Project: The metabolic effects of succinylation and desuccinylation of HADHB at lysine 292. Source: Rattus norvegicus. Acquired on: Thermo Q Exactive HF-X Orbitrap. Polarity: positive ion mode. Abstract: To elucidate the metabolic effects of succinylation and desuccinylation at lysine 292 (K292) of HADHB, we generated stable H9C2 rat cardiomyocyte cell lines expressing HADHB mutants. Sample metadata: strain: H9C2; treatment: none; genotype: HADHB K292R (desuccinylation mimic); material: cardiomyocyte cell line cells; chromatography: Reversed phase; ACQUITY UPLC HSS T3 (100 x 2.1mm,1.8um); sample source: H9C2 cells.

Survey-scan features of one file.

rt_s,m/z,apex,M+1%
353,251.0379,2.7e6,-
353,324.2297,1.7e6,-
353,707.5960,1.6e6,-
353,768.5560,1.3e6,-
353,285.2035,1.2e6,-
353,199.1806,1.1e6,-
353,207.0173,8.8e5,-
353,202.9946,7.9e5,-
353,581.3111,7.6e5,-
353,140.0047,6.7e5,-
353,171.1379,6.1e5,-
354,322.2580,9.4e6,-
354,327.2142,7.3e6,-
354,226.0604,5.3e6,-
354,207.0317,5.3e6,-
354,256.2638,4.7e6,-
354,252.0172,4.5e6,-
354,808.5845,4.2e6,54
354,305.2335,3.8e6,-
354,266.0690,3.1e6,-
354,241.0741,2.8e6,-
354,250.0552,2.5e6,-
354,181.0412,2.4e6,-
354,83.0667,1.5e6,-
354,287.2226,1.4e6,-
354,252.0352,1.3e6,-
354,952.3803,1.2e6,-
354,96.9224,1.1e6,-
354,201.1642,1.1e6,-
354,401.7655,1.1e6,-
354,503.2927,9.7e5,-
354,269.1755,7.7e5,-
354,753.5574,6.7e5,-
355,101.0715,1.3e6,-
355,966.4969,1.0e6,-
355,99.0808,9.3e5,-
355,131.5395,7.6e5,-
355,239.1058,7.1e5,-
355,285.0896,5.1e6,-
355,273.0909,4.6e6,-
355,219.1744,4.6e6,-
355,237.1845,3.7e6,-
355,583.3248,1.8e6,-
355,332.3153,1.6e6,-
355,161.1327,1.4e6,-
355,338.3422,1.3e6,-
355,136.9403,1.3e6,-
355,806.5634,1.2e6,-
355,722.5073,1.2e6,-
355,726.5374,1.1e6,-
355,270.3156,1.0e6,-
355,249.1489,8.1e5,-
355,78.2852,6.1e5,-
356,255.1593,7.2e6,-
356,307.2470,6.6e6,-
356,329.2316,6.2e6,-
356,810.5993,3.5e6,-
356,349.2588,2.7e6,-
356,751.5403,2.6e6,-
356,522.2288,2.3e6,-
356,426.3063,1.8e6,-
356,749.5320,1.6e6,-
356,774.5491,1.1e6,-
356,257.2666,1.0e6,-
356,98.0606,7.0e5,-
357,97.0654,6.5e6,-
357,109.0654,5.2e6,-
357,371.2398,4.6e6,-
357,274.2242,4.0e6,-
357,186.9957,1.5e6,-
357,153.0407,1.3e6,-
358,410.3108,8.5e6,-
358,351.2732,5.4e6,-
358,135.0806,1.9e6,-
358,136.1122,1.0e6,-
358,848.6159,8.7e6,32
358,847.6072,7.8e6,-
358,789.6100,7.8e6,59
358,245.1534,7.3e6,-
358,89.8200,6.5e6,-
358,435.3026,5.2e6,42
358,233.1540,4.8e6,-
358,91.8502,4.6e6,-
358,89.8233,4.4e6,-
358,247.1685,4.1e6,-
358,91.9580,4.0e6,-
358,259.1688,3.7e6,-
358,93.6268,3.3e6,-
358,163.1416,3.3e6,-
358,246.1583,3.3e6,-
358,486.3745,3.2e6,-
358,432.2933,3.2e6,63
358,219.1867,3.1e6,-
358,145.1015,2.9e6,-
358,510.2673,2.9e6,-
358,357.2749,2.7e6,-
358,128.0624,2.6e6,-
358,206.4139,2.5e6,-
358,258.2284,2.3e6,-
358,273.1853,2.3e6,-
358,647.4398,2.3e6,-
358,93.7385,2.1e6,-
358,368.3002,2.1e6,-
358,94.5737,1.9e6,-
358,274.1903,1.7e6,-
358,205.0863,1.6e6,-
358,451.2760,1.5e6,-
358,131.0856,1.5e6,-
358,93.0688,1.3e6,-
358,93.7415,1.3e6,-
358,157.1011,1.1e6,-
358,668.2668,1.1e6,-
359,145.0649,8.6e6,-
359,511.2977,8.4e6,38
359,91.7388,6.0e6,-
359,94.3224,5.9e6,-
359,217.1887,5.4e6,-
359,551.2900,5.2e6,-
359,340.2723,4.6e6,-
359,429.1895,4.6e6,-
359,413.3198,4.5e6,41
359,323.2668,4.1e6,-
359,261.1846,4.0e6,-
359,225.1489,3.9e6,-
359,94.3263,3.6e6,-
359,206.4028,3.5e6,-
359,429.3415,3.5e6,-
359,259.2357,3.0e6,-
359,412.3258,3.0e6,-
359,248.1748,3.0e6,-
359,821.6109,2.9e6,76
359,355.2639,2.8e6,-
359,206.6532,2.7e6,-
359,243.2047,2.7e6,-
359,231.2039,2.6e6,-
359,841.6519,2.5e6,-
359,304.2852,2.4e6,-
359,203.1733,2.4e6,-
359,882.5607,2.3e6,-
359,246.6503,2.2e6,-
359,159.1168,2.1e6,-
359,90.0743,2.1e6,-
359,206.6648,2.0e6,-
359,84.0581,2.0e6,-
359,89.5687,2.0e6,-
359,107.5841,2.0e6,-
359,373.2744,2.0e6,-
359,177.0910,1.9e6,-
359,245.2199,1.9e6,-
359,115.0545,1.9e6,-
359,454.3373,1.8e6,-
359,90.0711,1.8e6,-
359,199.1483,1.2e6,-
360,267.1624,4.6e6,54
360,209.1534,2.3e6,-
360,923.6115,2.3e6,79
360,133.1014,1.9e6,-
360,309.2051,1.7e6,-
360,249.1345,1.5e6,-
360,231.1379,1.4e6,-
360,512.2653,1.3e6,-
360,347.1468,1.3e6,-
360,193.1225,1.2e6,-
360,472.3594,1.2e6,-
361,280.2636,3.5e6,-
361,249.1491,3.2e6,-
361,400.1967,3.1e6,-
361,224.0203,2.6e6,-
361,207.1384,1.7e6,-
361,718.5934,1.3e6,-
361,84.0449,3.9e6,-
361,766.5709,2.5e6,-
361,141.0911,1.8e6,-
361,610.1865,1.5e6,-
361,111.0250,1.3e6,-
361,200.2371,1.2e6,-
361,93.0704,1.2e6,-
361,99.5125,1.1e6,-
361,611.1828,1.1e6,-
361,191.1070,1.0e6,-
362,233.1176,7.8e6,16
362,298.2734,3.3e6,-
362,275.1857,2.8e6,-
362,473.3538,2.6e6,-
362,177.1271,1.8e6,-
362,239.2126,1.4e6,-
362,249.2063,1.2e6,-
362,130.1593,1.1e6,-
363,84.0812,6.6e6,-
363,240.0510,2.1e6,-
363,168.1385,1.9e6,-
363,158.9864,1.7e6,-
363,286.2746,1.5e6,-
363,140.0685,1.4e6,-
363,196.0171,1.2e6,-
363,251.2010,1.2e6,-
363,146.9807,9.3e5,-
364,237.1488,1.8e6,-
364,283.1889,1.5e6,-
364,133.0330,1.1e6,-
